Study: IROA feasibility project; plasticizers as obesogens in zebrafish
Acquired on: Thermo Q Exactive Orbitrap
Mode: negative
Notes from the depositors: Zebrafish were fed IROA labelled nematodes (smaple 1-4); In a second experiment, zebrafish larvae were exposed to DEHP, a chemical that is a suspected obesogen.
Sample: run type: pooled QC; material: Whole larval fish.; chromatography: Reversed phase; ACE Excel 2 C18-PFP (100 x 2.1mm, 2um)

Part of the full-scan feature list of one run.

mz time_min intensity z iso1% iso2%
420.036 0.65 3.0e4 - - -
114.936 0.65 2.7e4 - - -
750.104 0.65 2.5e4 - - -
472.047 0.65 2.4e4 - - -
432.980 0.65 2.3e4 - - -
562.120 0.65 2.1e4 - - -
576.015 0.65 1.9e4 - - -
628.031 0.65 1.1e4 - - -
487.008 0.65 1.1e4 - - -
499.992 0.65 1.0e4 - - -
302.051 0.65 8.3e4 - - -
612.056 0.65 7.6e4 - - -
665.067 0.65 7.3e4 - - -
543.055 0.65 6.3e4 - - -
752.125 0.65 5.8e4 - - -
456.014 0.65 4.8e4 - - -
417.006 0.65 4.2e4 - - -
820.109 0.65 4.1e4 - - -
525.003 0.65 4.0e4 - - -
594.066 0.65 3.6e4 - - -
140.018 0.65 3.6e4 - - -
370.036 0.65 3.1e4 - - -
630.107 0.65 2.7e4 - - -
288.007 0.65 2.4e4 - - -
736.648 0.65 2.4e4 - - -
344.023 0.65 2.4e4 - - -
822.659 0.65 2.4e4 - - -
593.053 0.65 2.1e4 - - -
175.005 0.65 2.0e4 - - -
691.623 0.65 1.3e4 - - -
870.116 0.65 1.2e4 - - -
363.025 0.65 1.1e4 - - -
613.055 0.65 9.7e4 - - -
701.111 0.65 9.3e4 - - -
405.001 0.65 8.5e4 - - -
753.124 0.65 8.0e4 - - -
163.998 0.65 7.9e4 - - -
284.000 0.65 7.2e4 - - -
371.036 0.65 6.7e4 - - -
511.117 0.65 5.7e4 - - -
